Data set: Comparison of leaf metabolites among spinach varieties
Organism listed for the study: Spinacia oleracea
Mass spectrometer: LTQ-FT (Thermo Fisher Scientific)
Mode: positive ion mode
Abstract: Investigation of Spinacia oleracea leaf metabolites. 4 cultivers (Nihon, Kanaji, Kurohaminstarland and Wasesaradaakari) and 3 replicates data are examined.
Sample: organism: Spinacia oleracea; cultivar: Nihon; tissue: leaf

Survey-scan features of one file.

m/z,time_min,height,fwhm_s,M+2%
361.153,7.93,1.8e4,16,-
380.032,7.95,4.6e4,48,-
249.206,7.95,2.3e4,28,-
609.262,7.95,1.4e4,104,-
304.640,7.95,7.3e3,16,-
266.232,7.98,4.8e4,16,-
377.041,7.98,2.9e4,17,78
236.184,7.98,1.6e4,8,-
294.264,7.98,1.5e4,20,-
810.898,8.01,9.0e3,34,-
981.972,8.08,9.2e3,27,-
236.184,8.10,1.8e4,11,-
382.082,8.10,8.2e3,18,-
359.750,8.13,1.1e4,16,-
609.265,8.16,1.2e4,34,-
539.627,8.16,1.0e4,18,-
188.019,8.19,9.4e3,24,-
159.113,8.24,1.2e4,20,-
381.079,8.27,3.4e4,22,-
236.184,8.27,2.1e4,19,-
541.281,8.27,1.1e4,9,-
441.018,8.27,1.0e4,10,-
723.194,8.27,8.8e3,23,-
377.041,8.32,2.8e4,11,-
304.640,8.32,6.4e3,18,-
249.206,8.34,2.1e4,15,-
460.202,8.37,1.0e4,34,-
159.113,8.46,1.2e4,8,-
223.460,8.46,6.8e3,27,-
249.206,8.49,2.1e4,12,-
377.041,8.54,2.7e4,12,-
195.087,8.54,9.1e3,73,-
981.470,8.60,7.4e3,27,-
495.114,8.63,2.3e4,98,-
1119.722,8.63,1.8e4,22,-
394.311,8.63,8.2e3,14,-
266.232,8.66,4.9e4,98,-
377.041,8.66,2.9e4,10,-
308.091,8.66,2.1e4,22,-
539.615,8.66,1.3e4,21,-
204.086,8.66,1.2e4,21,-
359.751,8.66,1.0e4,31,-
269.813,8.66,9.5e3,43,-
497.111,8.66,8.3e3,22,-
304.640,8.69,6.8e3,44,-
224.185,8.72,1.6e4,12,-
378.026,8.72,1.1e4,14,-
610.210,8.72,7.9e3,73,-
266.234,8.72,4.9e3,17,-
379.038,8.80,2.2e4,54,-
267.236,8.80,5.8e3,43,-
493.116,8.83,2.3e4,126,-
394.321,8.83,8.6e3,10,-
210.061,8.89,1.1e4,19,-
1120.723,8.89,6.3e3,16,-
812.414,8.89,5.1e3,14,-
294.264,8.92,1.4e4,37,-
182.081,8.95,1.5e4,10,-
224.185,8.95,1.4e4,16,-
394.335,8.95,7.9e3,12,-
524.197,9.00,2.2e4,46,-
249.206,9.00,2.0e4,29,-
236.184,9.00,2.0e4,16,-
198.185,9.03,1.3e4,56,-
223.107,9.03,1.1e4,26,-
324.207,9.03,1.1e4,23,-
143.118,9.03,9.6e3,36,-
811.399,9.06,7.5e3,14,-
182.081,9.09,1.7e4,14,-
143.118,9.09,1.0e4,68,-
812.420,9.09,7.8e3,26,-
810.879,9.12,1.4e4,247,-
224.185,9.12,1.2e4,14,-
218.066,9.12,9.3e3,21,-
380.032,9.15,4.2e4,52,-
540.611,9.15,2.9e4,77,-
236.184,9.15,1.9e4,40,-
294.264,9.15,1.6e4,12,-
391.284,9.15,1.4e4,60,-
811.381,9.15,6.0e3,70,-
625.277,9.15,5.2e3,12,-
182.081,9.18,1.6e4,21,-
810.398,9.18,1.4e4,16,-
379.038,9.23,2.1e4,33,-
609.262,9.23,1.2e4,50,-
204.087,9.23,1.0e4,32,-
207.159,9.23,8.9e3,101,-
249.206,9.26,1.9e4,14,-
609.263,9.26,1.3e4,53,-
177.039,9.26,1.2e4,14,-
195.087,9.26,8.4e3,14,-
377.041,9.29,2.9e4,37,-
394.328,9.29,7.3e3,16,-
188.019,9.29,6.7e3,26,-
224.185,9.32,1.3e4,12,-
785.311,9.32,7.4e3,32,-
361.153,9.32,7.3e3,25,-
266.228,9.32,6.5e3,83,-
218.066,9.35,1.4e4,19,-
1495.684,9.35,1.1e4,49,-
359.751,9.35,8.2e3,37,-
269.811,9.35,7.7e3,39,-
540.946,9.41,2.1e4,45,-
294.264,9.46,1.8e4,21,-
376.045,9.46,3.8e3,12,-
143.118,9.49,1.1e4,9,-
377.041,9.56,2.5e4,14,-
224.185,9.56,1.3e4,16,-
198.185,9.56,1.1e4,12,-
1139.649,9.56,9.0e3,28,-
279.159,9.56,5.6e3,46,-
249.206,9.59,2.0e4,42,-
495.114,9.59,1.9e4,32,-
810.399,9.59,1.8e4,26,-
610.210,9.59,7.5e3,37,-
818.411,9.59,5.9e3,26,-
204.086,9.62,1.0e4,40,-
377.041,9.65,2.7e4,12,-
469.353,9.65,1.3e4,28,-
224.185,9.65,1.3e4,43,-
612.207,9.65,1.2e4,94,-
811.918,9.70,1.8e4,143,-
810.899,9.70,1.2e4,26,-
294.264,9.70,1.2e4,14,-
304.636,9.70,4.6e3,26,-
376.042,9.73,1.4e4,36,-
198.185,9.73,1.2e4,31,-
267.236,9.73,7.9e3,59,-
391.284,9.76,1.4e4,53,-
394.314,9.76,9.2e3,37,-
610.262,9.76,3.3e3,10,-
553.260,9.79,7.3e3,17,-
726.357,9.79,4.1e3,9,-
143.118,9.82,8.8e3,31,-
494.120,9.82,4.9e3,25,-
359.747,9.85,7.6e3,25,-
266.232,9.89,3.7e4,23,-
377.042,9.89,2.7e4,9,-
294.264,9.89,1.4e4,8,-
551.351,9.89,7.3e3,55,-
380.032,10.00,4.7e4,35,-
394.331,10.05,1.7e4,15,-
376.042,10.05,1.5e4,10,-
374.108,10.08,4.8e4,8,-
234.061,10.08,4.8e4,6,-
423.017,10.08,3.9e4,6,-
807.061,10.08,3.5e4,8,-
599.057,10.08,3.4e4,8,-
223.107,10.08,1.5e4,20,-
615.034,10.11,3.9e4,10,-
308.021,10.11,3.1e4,10,-
906.428,10.11,1.5e4,12,-
143.118,10.11,1.0e4,13,-
382.029,10.11,5.4e3,13,-
182.081,10.16,2.1e4,12,-
540.192,10.18,4.1e4,10,-
377.041,10.18,2.8e4,13,-
239.101,10.18,1.9e4,8,-
379.038,10.21,2.0e4,57,-
266.232,10.24,4.5e4,54,-
380.032,10.24,4.5e4,27,-
249.206,10.24,1.9e4,25,-
524.197,10.27,1.2e4,22,-
198.185,10.27,1.0e4,13,-
324.206,10.27,6.9e3,34,-
495.114,10.33,1.2e4,64,-
610.210,10.33,8.6e3,36,-
269.811,10.33,8.1e3,10,-
610.267,10.33,4.8e3,25,-
332.134,10.38,2.9e4,12,-
223.107,10.38,1.6e4,19,-
376.042,10.41,9.4e3,13,-
173.128,10.44,2.3e4,17,-
224.185,10.44,1.4e4,34,-
195.087,10.44,7.8e3,20,-
132.101,10.44,6.0e3,19,-
493.116,10.47,1.4e4,29,-
173.128,10.53,3.2e4,14,-
173.128,10.61,3.6e4,8,-
198.185,10.61,1.2e4,36,-
143.118,10.61,1.1e4,24,-
188.019,10.61,8.0e3,36,-
810.898,10.64,1.1e4,72,-
609.262,10.64,1.0e4,38,-
812.417,10.64,8.1e3,19,-
1495.695,10.67,1.4e4,44,-
553.260,10.67,5.4e3,17,-
235.183,10.67,4.1e3,19,-
380.300,10.70,1.1e4,33,-
1139.648,10.70,9.4e3,83,-
308.091,10.70,5.6e3,22,-
380.032,10.73,3.8e4,17,-
360.150,10.73,1.2e4,58,-
204.086,10.73,8.5e3,42,-
540.946,10.78,1.9e4,31,-
188.019,10.78,6.8e3,37,-
207.159,10.78,5.7e3,16,-
266.228,10.81,5.1e3,71,-
224.185,10.84,1.2e4,43,-
132.102,10.84,1.1e4,16,-
195.087,10.87,9.9e3,24,-
391.284,10.90,1.6e4,56,-
249.206,10.90,1.4e4,19,-
143.118,10.90,1.1e4,24,-
307.585,10.93,1.8e4,13,-
307.077,10.93,7.9e3,14,-
380.032,10.96,3.9e4,27,-
377.041,10.96,3.1e4,23,-
236.184,10.96,1.8e4,11,-
469.353,10.96,1.6e4,67,-
539.615,10.96,1.0e4,22,-
607.264,10.96,6.9e3,54,-
195.087,10.96,6.9e3,11,-
610.264,10.96,6.1e3,25,-
379.038,11.01,2.2e4,22,-
198.185,11.04,1.2e4,25,-
394.329,11.04,1.0e4,51,-
470.356,11.08,8.0e3,24,-
540.946,11.11,2.2e4,39,-
236.184,11.11,1.2e4,8,-
377.041,11.14,2.7e4,17,-
189.018,11.14,4.3e3,22,-
173.128,11.17,1.9e4,11,-
1495.698,11.17,9.3e3,20,-
195.087,11.17,9.0e3,36,-
266.232,11.22,2.6e4,9,-
308.091,11.22,1.3e4,13,-
359.742,11.22,7.1e3,11,-
539.614,11.32,9.2e3,17,-
539.625,11.35,8.7e3,9,-
204.087,11.35,7.0e3,11,-
540.612,11.39,2.4e4,52,-
469.353,11.39,1.8e4,24,-
143.118,11.39,9.5e3,31,-
382.029,11.39,5.2e3,13,-
266.232,11.44,3.4e4,45,-
1119.723,11.44,2.0e4,101,-
609.265,11.44,1.3e4,41,-
755.060,11.44,8.7e3,25,-
1140.651,11.44,6.9e3,66,-
380.032,11.47,3.8e4,20,-
324.207,11.47,8.2e3,26,-
405.208,11.47,5.9e3,22,-
376.042,11.50,1.2e4,28,-
811.381,11.50,7.7e3,53,-
553.594,11.50,7.3e3,20,-
611.213,11.53,6.9e3,13,-
612.207,11.57,2.0e4,39,-
726.359,11.60,1.3e4,21,-
188.019,11.60,8.2e3,45,-
380.300,11.63,1.9e4,10,-
143.117,11.63,1.2e4,12,-
1118.720,11.67,2.4e4,104,-
236.184,11.67,2.2e4,13,-
611.286,11.67,2.0e4,112,-
380.032,11.70,3.5e4,16,-
818.411,11.70,9.7e3,37,-
474.218,11.70,8.8e3,10,-
610.210,11.73,1.7e4,28,-
173.126,11.79,2.7e4,15,-
380.300,11.82,3.6e4,17,-
132.101,11.85,1.9e4,17,-
609.266,11.85,1.8e4,126,-
609.297,11.85,1.0e4,13,-
338.253,11.90,1.5e4,21,-
304.641,11.92,9.3e3,52,-
380.032,11.98,3.8e4,15,-
810.934,11.98,6.8e3,11,-
524.197,12.01,1.6e4,11,-
379.038,12.04,2.4e4,15,-
223.107,12.07,3.7e4,8,-
199.192,12.07,1.6e4,40,-
266.232,12.11,2.9e4,23,-
377.041,12.11,2.8e4,42,-
540.611,12.11,2.5e4,15,-
249.206,12.11,1.7e4,16,-
612.207,12.14,2.2e4,13,-
1119.723,12.14,1.6e4,15,-
391.284,12.14,1.3e4,16,-
377.041,12.20,2.0e4,15,-
412.217,12.23,2.3e4,12,-
380.300,12.26,3.6e4,14,-
132.101,12.26,2.8e4,12,-
508.238,12.26,2.5e4,12,-
609.259,12.34,2.0e4,45,-
359.752,12.43,1.3e4,12,-
266.232,12.45,3.8e4,5,-
143.118,12.45,1.4e4,66,-
811.381,12.45,5.6e3,30,-
236.183,12.48,1.6e4,18,-
610.210,12.48,1.2e4,23,-
612.207,12.51,1.7e4,16,-
726.359,12.51,8.4e3,16,-
188.018,12.51,4.7e3,8,-
394.317,12.56,9.0e3,24,-
810.446,12.59,5.0e3,21,-
224.185,12.62,1.3e4,26,-
810.899,12.66,1.7e4,10,-
1139.648,12.69,9.8e3,28,-
538.127,12.72,1.3e4,11,-
416.118,12.72,1.1e4,9,-
378.041,12.72,9.2e3,14,-
143.118,12.72,4.2e3,14,-
266.232,12.75,3.9e4,34,-
609.299,12.75,4.0e3,14,-
236.184,12.80,1.7e4,26,-
198.185,12.80,1.5e4,27,-
380.032,12.83,4.0e4,30,-
540.946,12.83,2.5e4,38,-
469.353,12.83,2.0e4,30,-
173.128,12.83,1.5e4,8,-
209.128,12.86,1.3e4,28,-
607.264,12.86,7.5e3,14,-
188.018,12.89,6.4e3,24,-
168.102,12.92,1.1e4,30,-
478.137,12.92,6.7e3,17,-
142.097,12.95,1.5e4,24,-
430.191,12.95,1.0e4,9,-
304.640,12.95,8.0e3,40,-
433.364,12.98,5.0e4,8,-
377.041,12.98,3.1e4,41,-
394.170,12.98,2.1e4,17,-
812.420,12.98,1.7e4,15,-
195.087,12.98,1.0e4,15,-
249.206,13.03,1.6e4,40,-
324.207,13.03,8.8e3,56,-
143.118,13.09,1.2e4,40,-
469.353,13.12,1.7e4,9,-
249.206,13.12,1.4e4,12,-
266.232,13.15,4.1e4,28,-
470.357,13.15,1.0e4,12,-
294.263,13.15,7.6e3,31,-
380.032,13.18,3.8e4,18,-
304.640,13.18,6.9e3,30,-
198.185,13.21,1.4e4,9,-
424.181,13.29,4.6e4,9,-
377.041,13.29,2.8e4,18,-
394.331,13.29,9.3e3,13,-
478.137,13.32,2.4e4,11,-
1120.725,13.32,8.8e3,11,-
236.184,13.35,2.2e4,24,-
173.128,13.35,1.4e4,10,-
539.613,13.35,6.8e3,11,-
540.611,13.39,3.6e4,122,-
168.102,13.42,4.1e4,8,-
469.353,13.42,1.8e4,60,-
414.196,13.45,1.3e4,8,-
236.184,13.49,1.5e4,10,-
198.185,13.49,9.8e3,16,-
539.624,13.49,9.3e3,26,-
810.447,13.49,4.7e3,24,-
382.028,13.53,5.2e3,9,-
249.206,13.56,1.2e4,7,-
350.101,13.56,9.0e3,11,-
266.232,13.65,4.3e4,31,-
811.918,13.65,2.2e4,95,-
270.154,13.65,1.7e4,18,-
811.438,13.65,4.1e3,19,-
540.946,13.68,3.1e4,48,-
1119.723,13.68,2.2e4,77,-
380.023,13.68,5.5e3,23,-
207.112,13.73,7.8e3,12,-
359.754,13.73,7.6e3,14,-
198.185,13.76,1.1e4,19,-
247.129,13.76,1.1e4,12,-
609.300,13.76,6.0e3,50,-
249.206,13.79,1.9e4,16,-
391.284,13.79,1.9e4,86,-
235.182,13.79,1.1e4,20,-
812.418,13.79,9.1e3,18,-
811.861,13.79,3.8e3,14,-
377.041,13.82,3.4e4,22,-
374.108,13.82,2.5e4,7,-
236.184,13.82,2.3e4,24,-
1123.677,13.82,5.6e3,12,-
224.185,13.85,1.5e4,46,-
294.264,13.88,1.1e4,49,-
239.139,13.88,9.8e3,32,-
359.749,13.88,8.9e3,27,-
249.206,13.91,1.2e4,9,-
1103.702,13.91,4.4e3,20,-
402.196,13.96,2.3e4,9,-
551.350,13.96,8.4e3,26,-
391.284,13.99,1.3e4,64,-
376.042,13.99,1.1e4,16,-
1120.725,13.99,9.4e3,16,-
266.232,14.03,4.2e4,38,-
143.118,14.03,9.8e3,11,-
553.260,14.03,9.8e3,23,-
753.065,14.03,7.0e3,10,-
539.615,14.06,1.0e4,44,-
553.261,14.09,8.3e3,24,-
188.019,14.09,8.1e3,28,-
402.197,14.12,5.1e4,8,-
385.170,14.12,9.8e3,14,-
377.041,14.15,3.5e4,18,-
143.118,14.15,1.1e4,10,-
198.112,14.20,2.8e4,8,-
810.899,14.20,1.5e4,40,-
810.378,14.23,2.0e4,273,-
